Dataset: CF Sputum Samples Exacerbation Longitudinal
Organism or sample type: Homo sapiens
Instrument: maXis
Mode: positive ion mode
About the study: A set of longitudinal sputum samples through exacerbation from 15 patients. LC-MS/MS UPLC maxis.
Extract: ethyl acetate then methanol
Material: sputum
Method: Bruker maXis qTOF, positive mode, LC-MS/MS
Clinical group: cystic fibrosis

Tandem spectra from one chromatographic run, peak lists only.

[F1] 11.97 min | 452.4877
strong (>30%): 452.4885
medium (5-30%): 144.9313 173.1205 181.9636 200.1978 200.9520 201.2074 202.0835 214.2222 228.2367 229.2300 229.2511 242.0137 242.2770 249.0018 256.2727 270.3238 277.1495 284.2885 304.8621 310.3210 352.1088 356.1649 370.8142 382.2954 410.2492 413.2751 435.2111 449.1803

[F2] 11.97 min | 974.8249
strong (>30%): 150.1290 158.9658 226.9545 362.9370 430.9195 498.9166 566.9008 634.8868
medium (5-30%): 159.9678 200.9505 202.9643 216.9280 265.9666 281.9277 334.9357 431.9249 432.9223 458.9937 499.9210 568.9109 570.8732 571.1014 583.8514 642.5246 650.7687 702.8447 702.9075 703.8995 725.8445 766.6042 787.7366 811.6209 816.6066 838.8393 864.5568 905.8067

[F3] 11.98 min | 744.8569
strong (>30%): 158.9647 184.0739 226.9516 265.9773 268.9708 270.9786 336.9283 404.9265 407.9534 430.9185 469.9299 472.9075 537.9043 540.8947 540.9339 560.5446 605.5560 607.5447 647.5640
medium (5-30%): 216.9221 273.9516 304.9628 310.3280 381.2960 382.3615 401.9487 434.8998 474.9416 605.9003 606.5772 608.8802 692.8141 705.4963 742.4800 742.6427 742.8217

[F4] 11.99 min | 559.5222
strong (>30%): 559.5238
medium (5-30%): 106.9509 140.9594 158.9647 176.0630 200.9534 207.0620 211.0907 216.9291 220.9358 224.1481 226.9573 255.1284 278.1743 281.9110 294.9433 300.9308 308.9063 330.8944 348.9045 357.1447 362.9273 369.1872 376.8977 401.4209 426.1989 433.2992 474.0772 491.0747 501.3375 517.4400 520.3096 557.1337 557.3498 557.5519
weak (<5%): 240.9313

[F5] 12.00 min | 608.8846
strong (>30%): 200.9544 226.9567
medium (5-30%): 121.0648 135.0026 158.9731 176.0578 197.0789 216.9310 227.9542 242.1066 242.9341 249.1620 265.9643 268.9675 269.9672 270.9778 271.9803 273.9450 282.2720 282.3151 283.3230 289.2122 307.2226 323.1385 332.8846 340.9210 347.1780 352.3927 377.1569 408.8959 460.8418 473.2499 493.5520 521.5770 522.6047 565.6734

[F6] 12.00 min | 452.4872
strong (>30%): 452.4846
medium (5-30%): 140.9553 158.9650 161.0924 187.0375 200.2038 200.9534 205.1192 211.1514 230.0655 233.0667 253.1454 259.0406 264.1230 274.1196 314.3412 320.1332 322.1233 340.8769 393.2252 411.3141 413.1810 413.2902 449.3026 450.4170
weak (<5%): 189.1392 371.3816

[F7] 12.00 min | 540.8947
strong (>30%): 135.0057 158.9660 200.9557 282.2764
medium (5-30%): 129.9870 134.0158 137.0067 150.1259 159.9779 197.9824 203.0692 211.0502 212.9860 221.9872 226.9518 227.9512 230.9296 255.0775 265.9709 270.9809 281.2906 282.3188 283.2860 296.3497 300.8824 387.2572 416.8989 465.2271 473.1244 481.3370 492.5532 498.2853 499.2676 504.2248 538.5800 538.6100

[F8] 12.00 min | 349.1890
strong (>30%): 349.1883
medium (5-30%): 148.0022 150.1405 237.1099 242.0633 347.2596

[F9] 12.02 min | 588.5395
strong (>30%): 588.5366
medium (5-30%): 136.1113 145.0223 158.9651 159.9653 172.1216 194.9585 200.9532 207.0620 222.1177 226.9542 230.9330 237.1221 244.9826 265.9698 268.9349 270.9884 314.9237 315.0085 317.2342 320.1048 341.1415 342.8972 387.1162 412.8493 428.8820 434.9081 448.3498 455.1388 458.8487 459.2197 531.3444 540.8321 557.5378 585.2902 585.5647

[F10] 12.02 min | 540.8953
strong (>30%): 129.9874 132.9902 135.0060 158.9669 173.0759 200.9550 226.9517 231.1020 265.9717 271.0670 283.2843 539.2319 539.3336
medium (5-30%): 135.0546 136.9857 201.9449 203.0635 235.1373 252.9840 254.2867 255.2969 270.9262 270.9816 282.2854 286.3155 300.3166 357.8646 361.2951 378.8981 389.1904 408.1960 424.2044 492.5532 497.3750 533.3464 538.5969

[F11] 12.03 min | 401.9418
strong (>30%): 129.9888 136.1113 150.1283 159.9728 197.9862 228.9077 283.2592 283.2827
medium (5-30%): 158.9738 265.1331 322.8810 341.2114 356.2100 362.9160 399.2905

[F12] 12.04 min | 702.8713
strong (>30%): 226.9547
medium (5-30%): 90.9740 145.9658 158.9657 184.0771 228.9551 294.9431 362.9318 363.9340 430.9272 431.0898 502.8939
weak (<5%): 135.0083 136.1136 227.9576 228.9890 265.9698 271.9886 291.8990 296.9873 298.0343 303.9835 335.0086 335.2272 339.2962 362.8022 364.2689 371.1668 417.9195 431.9124 463.2459 488.5596 498.9068 566.8964 570.8969 641.5059

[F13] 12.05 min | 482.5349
strong (>30%): 482.5356
medium (5-30%): 144.9960 199.1294 214.2630 226.9590 240.2738 251.1293 254.2870 255.2907 258.2814 259.2860 263.1697 282.3199 283.3162 286.3178 288.3092 296.3566 304.0287 316.1044 350.9633 415.2711 464.5180 465.5327
weak (<5%): 158.9600 213.9514 226.2582 228.2368 270.9819 381.2882 411.2617 439.3437 460.1542 460.9657 466.3438 467.7115 479.4526

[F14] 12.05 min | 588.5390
strong (>30%): 588.5379
medium (5-30%): 134.9968 140.9577 148.0918 158.9647 162.9493 176.9885 200.9518 226.9518 251.0031 255.0648 265.9633 299.9235 316.8692 366.9088 391.1442 397.2411 436.8817 447.8358 486.4460 488.8500 520.8545 529.5063 585.2661 585.5426 585.8826 586.2776 586.3451 586.9284
weak (<5%): 309.1267 320.0300 367.9149 407.1070 457.1068 502.5860 576.8755

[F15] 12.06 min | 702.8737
strong (>30%): 226.9545
medium (5-30%): 158.9657 184.0758 294.9427 362.9310 430.9170
weak (<5%): 90.9785 123.0459 145.9610 150.1277 221.1962 227.9578 244.9639 265.9633 266.2555 298.0240 302.2234 311.2683 314.3835 339.2926 352.8911 362.0672 445.3502 483.9341 497.3262 500.8341 540.8923 561.5440 567.9240 571.5153 612.8640 634.2328 634.8745 650.3524 659.2850 700.5413

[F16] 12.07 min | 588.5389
strong (>30%): 197.0789 588.5403
medium (5-30%): 158.9625 200.9545 226.9520 228.9469 229.1065 242.9310 243.9371 249.1180 262.2439 301.1034 309.9810 316.9400 321.1953 350.1770 357.1534 359.1911 366.9024 385.1783 398.8770 416.8786 420.8581 434.8915 446.3713 451.2115 483.7284 494.8616 502.9207 504.2426 523.2782 542.8890 553.3633 570.5546 586.2825 586.3788

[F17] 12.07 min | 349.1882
strong (>30%): 349.1852
medium (5-30%): 213.0267 230.0624

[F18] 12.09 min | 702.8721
strong (>30%): 226.9545
medium (5-30%): 158.9660 184.0750 227.9568 265.9648 294.9406 339.2933 362.8136 362.9310 404.9271 430.7552 430.9209
weak (<5%): 129.9928 149.1448 150.1285 161.1556 228.9589 229.2300 239.2538 279.2707 296.9923 327.1110 363.9277 364.2632 364.9738 366.1115 366.9078 465.2184 498.8986 522.8185 545.3355 567.8197 583.5197 591.9341 628.8513 672.4266

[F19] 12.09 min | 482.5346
strong (>30%): 464.5161 482.5346
medium (5-30%): 135.0060 158.9675 162.9391 181.0868 226.2556 227.2606 230.2522 237.1252 239.1152 240.2799 242.9155 254.2840 255.2918 257.1541 258.2792 282.3254 286.3165 291.1140 299.1554 360.9736 399.1990 465.5408 466.5243 478.3508
weak (<5%): 232.9209 251.0662 259.9318 287.3065 287.3301 436.4867

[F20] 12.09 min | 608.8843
strong (>30%): 135.0031 158.9639 200.9536 226.9569 282.3185
medium (5-30%): 109.1021 129.9870 178.9852 197.9763 214.9715 223.0976 242.0664 249.1557 254.2803 254.9059 265.9697 268.9410 270.3238 270.9774 271.9853 294.1474 295.1620 375.2769 380.8803 384.8640 394.4417 413.2214 454.5064 466.8736 494.2287 506.8559 520.8182 527.3745 538.8207 543.2230 606.9023

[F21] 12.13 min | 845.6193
strong (>30%): 158.9640 197.9712 200.9542 226.9570 242.9262 265.9626 298.9172 351.1125 362.9262 379.9060 404.9055 430.9287 437.1938 438.9391 465.2205 502.9048 507.1382 507.9229 570.0033 604.5120 624.8302 634.8694 638.9780 660.8344 706.8276 722.8290 723.5033 728.8395 791.5787 835.8331 842.6606 843.6014 845.6218
medium (5-30%): 284.9936 498.8958 700.1200

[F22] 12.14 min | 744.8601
strong (>30%): 184.0736 226.9574 265.9608 401.9453 404.9205 469.9327 470.9581 472.9081 540.8973 605.5548 676.6082
medium (5-30%): 135.0014 158.9751 197.0873 216.9397 294.9501 334.9576 336.9309 352.2358 362.9331 388.2683 403.9465 473.9429 474.9563 476.8806 512.1072 606.5565 608.8721 612.8197 644.8169 647.5438 647.9034 675.6219 719.8464 742.5782 742.7512

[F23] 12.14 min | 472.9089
strong (>30%): 135.0043 200.9550 265.9655 336.9341 471.3285
medium (5-30%): 129.9893 130.9919 136.0045 158.9751 199.9953 201.1424 212.8960 215.9881 226.9569 267.9762 270.9801 294.9323 308.8993 333.9603 338.1376 362.9236 398.8849 403.2492 407.3279 451.8416 470.7940 471.1185 471.2173 471.3823
weak (<5%): 162.0689 424.9426

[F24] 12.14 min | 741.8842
strong (>30%): 200.9534 226.9556 265.9627 336.9316 381.2948 404.9177
medium (5-30%): 106.9529 129.9847 139.9176 158.9675 184.0752 227.9602 249.0143 270.9851 294.9467 301.2243 305.9716 362.9298 380.9385 401.9352 430.9247 435.9131 436.8734 472.9025 502.8738 533.5027 561.5157 566.1185 585.4539 614.4515 626.8167 650.8854 681.4778 699.5934 738.6996 739.6790

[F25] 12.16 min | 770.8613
strong (>30%): 195.0054 226.9547 294.9427 362.9309 430.9174
medium (5-30%): 146.9828 158.9661 164.0118 184.0764 221.9812 227.9586 236.0262 270.9851 271.0245 352.9048 363.9288 388.2683 392.8701 401.9395 414.2578 436.9109 467.3027 472.3542 497.1886 498.9073 499.9126 559.5273 566.8912 627.5444 678.8619 756.5645 766.8301 768.5583 768.8265 768.9700 770.8696

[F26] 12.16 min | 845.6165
strong (>30%): 226.9541 362.9307 843.5262 845.6229
medium (5-30%): 129.9983 158.9664 228.9589 265.9627 294.9296 326.1219 370.8717 375.9442 381.2921 392.9608 404.9295 430.9146 437.2063 438.9433 443.9443 474.9443 483.4089 491.8777 498.9163 502.8895 505.0563 506.9097 564.9589 585.3769 702.8679 735.1663 785.5548 786.8544 791.5955 792.8111 828.7710 842.8039

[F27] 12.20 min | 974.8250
strong (>30%): 226.9524 362.9267 430.9191 498.9081 634.8782
medium (5-30%): 124.9607 150.1332 158.9672 270.9753 314.3518 336.9566 375.2152 377.9806 410.8864 430.9659 496.9579 565.7823 566.8949 568.9109 574.8553 608.0795 634.9748 697.0112 702.8696 744.8463 774.5374 812.8631 813.7825 816.7090 836.5065 836.6331 847.7684 853.2765 909.4282 955.7792 969.7784

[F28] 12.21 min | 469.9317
strong (>30%): 129.9872 265.9670
medium (5-30%): 131.1331 143.9984 158.9667 164.9216 172.1190 197.0845 197.9720 200.9548 209.0744 214.1319 221.9753 231.0627 237.1099 249.1494 266.1484 279.1410 296.3360 324.3632 337.7352 349.1611 394.2520 402.8577 411.2657 468.2540
weak (<5%): 468.3789

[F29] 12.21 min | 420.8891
strong (>30%): 150.1283 158.9700 159.9763 211.1023 216.9282 218.9208 223.0886 226.9567 240.9251 248.1044 263.2020 267.2762 283.1152 284.1342 285.1415 294.9501 330.1777 353.2807 355.1628 375.2538 379.2197 381.2921 419.2062 419.2748
medium (5-30%): 122.1094 129.9870 160.8677 244.8985 293.1346 356.1724

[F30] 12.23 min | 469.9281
strong (>30%): 129.9903 140.9577 158.9644 165.0903 197.9803 198.9834 200.9526 226.9617 337.0918 341.1526 359.1496 378.2708
medium (5-30%): 135.0962 195.0919 235.0977 237.1068 241.9178 265.9568 282.2219 313.8721 323.1815 333.1643 336.9456 403.3691 405.0857 467.3629 468.4047

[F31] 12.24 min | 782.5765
strong (>30%): 122.0951 146.9870 158.9653 160.9661 184.0740 185.0834 200.9491 226.9515 231.0990 362.9273 371.9878 375.9403 389.3044 397.9157 434.9164 598.8590 599.5047 719.8677 723.4886 734.8156 779.5137 780.5420 782.5861
medium (5-30%): 132.9879 136.1113 171.1360 333.0009 401.9594 443.9149 468.8700 516.4309 533.8521 538.8114 600.5078 721.5186 724.5070

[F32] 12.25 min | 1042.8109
strong (>30%): 226.9562 430.9192 498.9117 566.8987 634.8894 702.8516 770.8674
medium (5-30%): 106.9518 217.1069 270.9819 294.9419 313.0194 362.9286 382.2954 426.1208 443.9317 499.9159 567.8776 605.9123 635.9180 638.8824 669.5037 708.8093 740.5994 748.8983 771.8383 797.8737 820.8149 833.6022 837.2837 839.5138 859.4557 880.8422 906.6395 906.8192 910.5208

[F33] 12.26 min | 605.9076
strong (>30%): 197.9767 200.9542 226.9534 265.9662 282.3141 336.9328
medium (5-30%): 90.9747 129.9915 179.0651 209.0801 239.1306 245.2257 267.9208 268.3021 268.9550 270.9852 274.1361 276.9309 310.9419 312.3297 314.3342 329.1299 331.0281 366.8964 400.2017 404.9245 413.2498 424.8729 434.8790 520.6047 521.5906 524.9914 538.5989 540.3601 541.4478 592.7624

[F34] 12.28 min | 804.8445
strong (>30%): 226.9543 362.9301 566.9048
medium (5-30%): 129.9961 135.0036 158.9688 184.0744 200.9534 242.9217 270.9688 294.9398 305.0914 352.9048 387.0340 391.9121 395.9055 404.9215 407.9588 430.9270 506.9724 533.0156 534.8918 599.9261 600.8965 601.2062 634.8663 634.9155 657.6202 667.5366 668.5410 670.7144 670.8535 724.3065 736.8455 801.3065 801.5657

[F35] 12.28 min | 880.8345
strong (>30%): 226.9525 265.9680 336.9322 362.9347 401.9469 404.9175 430.9155 469.9281 472.8990 474.9423 498.9179
medium (5-30%): 129.9847 158.9654 211.0300 228.9619 270.9737 307.9486 327.1830 404.9536 406.9705 470.9408 473.9256 475.0310 530.8628 540.8859 577.4589 608.8782 609.8967 610.9195 650.8753 654.7959 655.8658 780.5809 808.5848 832.5395 876.7065

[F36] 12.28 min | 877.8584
strong (>30%): 135.0037 158.9593 226.9500 336.9294 362.9308 404.9194 469.9190 472.8998 498.9098 537.9252 538.9131
medium (5-30%): 112.1203 180.1399 217.1010 239.9561 240.9746 242.9217 297.0045 337.9254 401.9411 430.9080 437.1896 446.8887 465.2217 470.9581 535.1082 605.8846 608.8827 676.8890 692.8037 699.5040 718.8375 770.8895 806.6505 807.8719 811.6153

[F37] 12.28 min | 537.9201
strong (>30%): 129.9888 158.9689 197.9777 200.9560 226.2477 226.9576 282.2861 282.3180
medium (5-30%): 162.9442 181.0814 205.0793 226.0472 230.9348 233.1214 265.9618 273.2932 276.9243 283.0382 283.3095 301.2174 310.9454 347.1743 362.9311 368.2013 401.9474 420.3357 423.2663 451.2326 470.1853 477.7938 492.5616 495.2557 520.5593 535.3477 535.7529 536.3289

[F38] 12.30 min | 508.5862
strong (>30%): 508.5865
weak (<5%): 107.9700 123.0481 135.0107 158.9649 162.9417 167.0060 200.9562 219.1379 226.9570 231.9318 262.9050 267.1201 270.3140 310.9875 335.1179 338.1743 366.9269 371.1592 375.2538 383.3000 435.3274 438.2389 450.1468 461.3332 465.3258 466.5071 467.6685 504.1310 504.5869 505.3457 506.7126

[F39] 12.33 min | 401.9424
strong (>30%): 129.9872 283.2645
medium (5-30%): 132.9856 136.1113 137.0556 150.1283 158.9598 197.9796 213.0470 256.0638 289.0565 295.1860 399.2230 399.2786

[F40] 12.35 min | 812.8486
strong (>30%): 150.1299 226.9524
medium (5-30%): 135.0060 135.1055 151.1313 158.9636 184.0771 200.9554 240.9746 270.9786 294.9262 304.9837 336.9259 362.9286 401.9366 404.9196 430.9166 457.3536 469.9308 472.9059 537.9208 538.8946 540.8959 608.8870 609.9017 610.9266 629.5552 675.8836 676.8798 678.9253 694.9321 727.7922 744.5259 744.8572 809.6729 810.5793
